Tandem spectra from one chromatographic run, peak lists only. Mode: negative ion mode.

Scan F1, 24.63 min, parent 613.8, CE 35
mz,intensity
554.3,47
561.5,59
568.0,35
581.2,17
581.9,100
590.2,12
592.5,47
604.9,44
606.3,10
614.0,42

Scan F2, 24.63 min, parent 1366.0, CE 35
mz,intensity
1205.8,100

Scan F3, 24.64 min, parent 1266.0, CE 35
mz,intensity
1006.2,5
1106.0,100

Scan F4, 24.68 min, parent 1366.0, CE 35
mz,intensity
518.0,100

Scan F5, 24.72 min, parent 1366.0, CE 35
mz,intensity
1186.5,49
1205.8,100

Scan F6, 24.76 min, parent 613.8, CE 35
mz,intensity
190.4,10
229.0,51
419.3,24
439.9,9
559.5,78
568.0,78
568.6,37
570.3,26
582.0,79
595.8,35
604.3,100

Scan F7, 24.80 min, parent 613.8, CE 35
mz,intensity
395.0,19
463.1,17
545.7,25
550.1,14
567.8,22
569.6,35
582.7,20
584.1,24
588.4,12
590.3,100
595.7,23
604.2,18

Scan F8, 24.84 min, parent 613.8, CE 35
mz,intensity
280.9,32
520.2,29
523.0,13
560.0,31
567.6,62
569.8,27
577.7,9
590.5,17
591.3,13
595.6,100
596.3,22
613.7,8

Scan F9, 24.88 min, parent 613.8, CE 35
mz,intensity
450.4,47
458.0,15
493.0,9
526.4,36
550.9,27
556.7,30
567.8,39
568.9,7
569.9,13
576.5,40
578.1,11
582.0,100
590.3,67
591.7,77
594.9,59
595.9,80
605.2,24

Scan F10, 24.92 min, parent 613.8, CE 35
mz,intensity
524.1,100
525.9,62
567.7,40
581.8,93
594.9,16
595.9,91
599.0,26
599.6,75
605.1,33

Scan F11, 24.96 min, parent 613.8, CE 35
mz,intensity
494.5,100
544.8,11
567.2,57
568.7,13
570.4,15
572.1,18
587.7,22
594.8,14
596.3,16
599.0,10
600.4,36
605.2,77
613.9,27

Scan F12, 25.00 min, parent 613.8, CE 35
mz,intensity
252.0,51
306.3,33
537.6,14
567.6,33
570.4,24
571.7,10
572.9,10
581.1,45
582.6,14
590.0,100
596.0,40

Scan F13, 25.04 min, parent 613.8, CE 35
mz,intensity
338.8,7
469.9,13
517.9,18
566.6,17
567.8,45
577.4,47
581.7,100
590.8,85
591.7,12
595.1,63
595.9,38
607.2,9

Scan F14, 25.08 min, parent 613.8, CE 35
mz,intensity
479.1,21
524.1,14
549.1,36
565.2,91
567.9,14
568.5,44
576.9,100
590.9,17
596.3,37
604.9,40

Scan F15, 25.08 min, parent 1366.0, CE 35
mz,intensity
1206.1,100
1347.1,25

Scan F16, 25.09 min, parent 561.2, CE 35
mz,intensity
205.2,9
437.4,18
471.0,6
472.6,40
485.9,58
515.2,100
535.8,15
542.6,69
543.7,25

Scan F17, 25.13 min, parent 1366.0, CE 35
mz,intensity
1346.1,100

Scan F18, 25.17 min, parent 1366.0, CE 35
mz,intensity
1346.2,100

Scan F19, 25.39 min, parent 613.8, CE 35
mz,intensity
357.1,32
363.5,7
551.7,25
567.8,36
569.6,11
572.3,22
577.5,100
584.4,47
586.1,25
604.4,30

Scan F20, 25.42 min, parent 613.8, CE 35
mz,intensity
467.1,7
492.9,9
523.0,6
524.0,4
527.9,3
530.0,6
566.9,10
567.7,6
568.7,8
571.7,25
578.3,16
587.1,8
590.0,100
590.9,18
595.2,6
596.4,10
605.5,46

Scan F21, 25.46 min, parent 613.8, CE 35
mz,intensity
567.8,39
573.3,98
581.3,12
590.0,88
591.0,100
594.7,46
596.1,40

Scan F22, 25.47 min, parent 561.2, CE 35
mz,intensity
406.9,19
409.5,24
426.9,56
472.8,24
488.2,12
488.9,18
490.9,15
513.7,38
514.9,71
516.7,99
519.0,8
523.1,72
534.5,20
538.1,95
543.0,100
544.1,46
547.2,12
551.8,51
553.0,44
554.7,72
559.0,28

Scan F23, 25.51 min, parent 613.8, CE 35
mz,intensity
511.8,23
521.4,24
539.0,44
539.8,9
541.5,39
566.8,37
569.6,25
576.3,40
577.7,12
587.5,19
595.1,88
597.0,26
605.4,100

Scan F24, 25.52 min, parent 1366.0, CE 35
mz,intensity
1206.1,100

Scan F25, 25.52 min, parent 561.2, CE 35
mz,intensity
357.3,7
369.0,11
393.7,13
445.8,6
477.8,8
479.4,10
488.8,27
489.8,20
497.2,11
499.7,7
512.9,26
515.0,25
515.9,51
516.7,6
519.9,54
522.4,39
526.1,11
529.6,5
530.6,24
542.8,100
552.9,6

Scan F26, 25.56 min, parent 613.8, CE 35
mz,intensity
520.8,100
527.8,26
539.5,24
549.8,43
553.1,34
556.5,80
558.3,38
562.3,36
567.3,66
568.0,24
578.7,53
580.2,13
581.3,23
584.7,21
587.5,20
592.5,46

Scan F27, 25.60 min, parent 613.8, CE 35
mz,intensity
498.0,19
521.6,19
525.2,27
538.0,69
567.4,92
568.1,16
569.8,28
577.9,83
590.2,49
591.4,39
595.1,42
595.8,100
604.4,23
605.7,55

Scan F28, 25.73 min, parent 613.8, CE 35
mz,intensity
386.9,23
452.2,15
506.2,50
541.2,48
567.7,62
568.7,25
577.5,44
581.9,61
585.8,21
590.3,100
596.2,81
600.9,97
613.9,76

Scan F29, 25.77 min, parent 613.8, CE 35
mz,intensity
527.3,33
545.7,27
567.8,100
591.1,19
595.9,27
596.8,48
604.1,52

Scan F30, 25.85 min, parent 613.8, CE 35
mz,intensity
434.0,16
486.9,33
500.0,51
517.8,23
529.2,18
550.2,24
559.9,94
567.0,81
568.0,25
568.8,42
569.8,27
577.8,23
580.9,10
581.6,93
590.9,67
594.0,30
595.8,100
599.0,10
604.4,77
613.9,95

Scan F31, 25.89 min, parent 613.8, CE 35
mz,intensity
479.8,28
487.9,62
558.9,25
566.8,54
567.8,100
593.6,97
595.1,92
596.2,16
605.6,68

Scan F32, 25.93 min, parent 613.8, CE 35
mz,intensity
381.1,11
436.3,11
497.7,90
539.8,38
547.7,47
566.8,7
568.1,100
569.7,27
573.8,76
577.7,20
590.7,54
595.8,14
604.9,84

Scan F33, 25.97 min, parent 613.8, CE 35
mz,intensity
479.8,20
488.2,34
546.4,12
567.2,13
582.9,39
590.4,91
591.4,51
594.6,62
595.8,100
604.2,82
605.8,100

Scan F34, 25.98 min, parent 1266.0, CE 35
mz,intensity
1006.2,15
1106.0,100
1265.7,8

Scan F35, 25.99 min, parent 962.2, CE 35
mz,intensity
913.7,100

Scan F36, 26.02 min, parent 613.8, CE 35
mz,intensity
487.0,11
523.0,9
523.9,9
525.9,11
538.7,4
550.8,5
565.4,13
567.9,36
572.3,14
595.6,21
596.4,100
604.9,23

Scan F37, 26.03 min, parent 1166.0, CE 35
mz,intensity
906.2,4
1005.9,100
1134.9,21

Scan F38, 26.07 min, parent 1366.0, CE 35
mz,intensity
595.1,36
1347.1,100

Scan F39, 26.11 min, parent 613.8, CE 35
mz,intensity
495.8,22
517.7,11
521.8,84
524.0,22
534.7,18
538.7,40
550.3,29
555.7,33
568.0,36
588.5,45
590.2,14
595.3,66
600.3,100
605.5,37

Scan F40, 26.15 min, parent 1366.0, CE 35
mz,intensity
942.2,33
1006.1,96
1206.1,100

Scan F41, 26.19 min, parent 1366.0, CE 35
mz,intensity
819.9,36
1347.7,100

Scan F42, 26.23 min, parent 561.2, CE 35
mz,intensity
433.5,14
446.8,24
471.1,8
482.2,29
495.0,7
498.9,11
500.0,11
504.0,12
514.7,38
516.6,7
521.9,24
523.8,100
528.9,9
529.6,10
530.4,10
533.0,6
534.1,9
538.0,59
538.7,24
543.9,6
551.9,7

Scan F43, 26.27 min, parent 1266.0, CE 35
mz,intensity
356.8,5
1106.0,100

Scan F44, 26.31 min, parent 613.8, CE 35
mz,intensity
173.7,20
204.1,17
467.9,100
500.4,76
523.7,16
528.7,20
545.6,38
557.9,15
567.5,42
581.1,14
591.3,55
596.0,10
599.8,17
613.8,13

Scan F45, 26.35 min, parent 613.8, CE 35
mz,intensity
373.2,8
483.0,8
496.4,8
523.1,17
523.9,8
539.8,10
556.9,24
567.0,51
567.9,63
574.1,75
576.1,31
577.3,14
581.9,16
584.2,100
595.5,58
604.5,25
613.5,32

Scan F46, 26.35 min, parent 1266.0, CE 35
mz,intensity
1105.8,100
1106.5,27
1219.6,14
1237.3,42
1256.8,23

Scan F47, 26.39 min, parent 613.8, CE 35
mz,intensity
468.2,19
481.4,44
519.9,15
520.8,28
524.6,29
541.4,29
551.9,11
566.3,90
567.5,100
568.2,39
586.9,39
592.3,29
595.9,34
604.9,22
606.1,17
613.9,30

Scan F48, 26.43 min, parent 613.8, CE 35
mz,intensity
246.2,42
446.0,7
467.8,27
567.5,29
569.6,13
582.6,23
590.8,100
596.0,30
604.6,56
605.4,45
613.7,11

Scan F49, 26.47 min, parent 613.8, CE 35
mz,intensity
323.3,5
553.0,26
557.1,22
559.4,8
567.8,13
569.8,8
581.8,21
590.4,31
591.6,100
595.8,42
604.7,14
605.4,15
613.8,22

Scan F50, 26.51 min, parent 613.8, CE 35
mz,intensity
523.7,22
525.9,29
539.9,16
549.8,7
556.1,37
567.7,46
568.7,39
570.7,22
582.5,57
585.5,75
590.5,63
595.6,100
596.4,55

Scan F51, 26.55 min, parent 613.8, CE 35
mz,intensity
468.2,21
512.9,32
567.1,29
567.8,74
585.3,13
589.1,88
591.1,100
595.6,9
604.1,32
604.8,74
605.7,17
606.4,24

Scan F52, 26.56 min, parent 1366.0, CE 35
mz,intensity
1346.0,100

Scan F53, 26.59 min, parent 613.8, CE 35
mz,intensity
466.0,100
522.6,11
526.0,6
548.5,54
556.0,7
567.8,24
579.8,20
594.7,8
599.5,20
613.9,39

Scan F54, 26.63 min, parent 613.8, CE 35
mz,intensity
524.1,9
530.0,8
547.7,9
555.5,6
556.6,4
567.1,24
567.8,3
568.9,29
581.7,12
590.4,100
596.5,5
598.8,8
605.4,42
606.4,31

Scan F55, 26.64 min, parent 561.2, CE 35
mz,intensity
448.3,36
454.7,9
472.9,10
498.6,38
503.2,7
505.2,22
515.1,15
516.3,15
517.1,14
517.9,18
529.4,11
533.8,44
539.4,12
541.7,17
542.8,100
543.7,40

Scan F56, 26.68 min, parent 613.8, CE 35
mz,intensity
512.8,12
517.8,16
522.0,8
523.8,14
551.8,20
567.3,8
570.7,52
590.6,100
597.0,36
598.7,33
604.2,43
613.6,64

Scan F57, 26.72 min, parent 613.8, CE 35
mz,intensity
466.8,20
468.0,13
545.8,10
555.1,18
567.7,71
581.3,74
596.8,16
605.4,100

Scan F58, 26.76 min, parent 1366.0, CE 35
mz,intensity
875.2,100

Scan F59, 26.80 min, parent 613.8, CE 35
mz,intensity
468.0,38
510.2,22
531.8,15
539.5,9
546.1,64
568.0,100
569.4,21
574.6,17
578.0,63
590.8,20
603.8,27
613.9,9

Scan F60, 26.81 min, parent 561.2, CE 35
mz,intensity
470.8,22
474.5,81
493.0,47
495.4,8
497.0,18
498.7,11
509.8,31
516.8,15
522.9,13
531.4,17
538.0,19
542.7,100
552.5,67
560.9,35

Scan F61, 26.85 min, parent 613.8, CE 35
mz,intensity
454.8,6
462.9,26
524.9,12
550.0,5
551.1,11
565.8,17
567.0,8
567.8,7
570.1,78
584.0,15
585.3,75
590.4,100
595.9,71

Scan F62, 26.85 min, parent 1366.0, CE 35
mz,intensity
1206.1,100

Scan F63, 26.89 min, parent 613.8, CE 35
mz,intensity
501.2,11
545.6,46
567.9,59
570.1,14
574.9,10
582.1,20
595.1,100
595.8,25
604.7,46
607.3,9

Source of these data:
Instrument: LTQ-FT (Thermo Fisher Scientific)
Sample: blank injection
Project: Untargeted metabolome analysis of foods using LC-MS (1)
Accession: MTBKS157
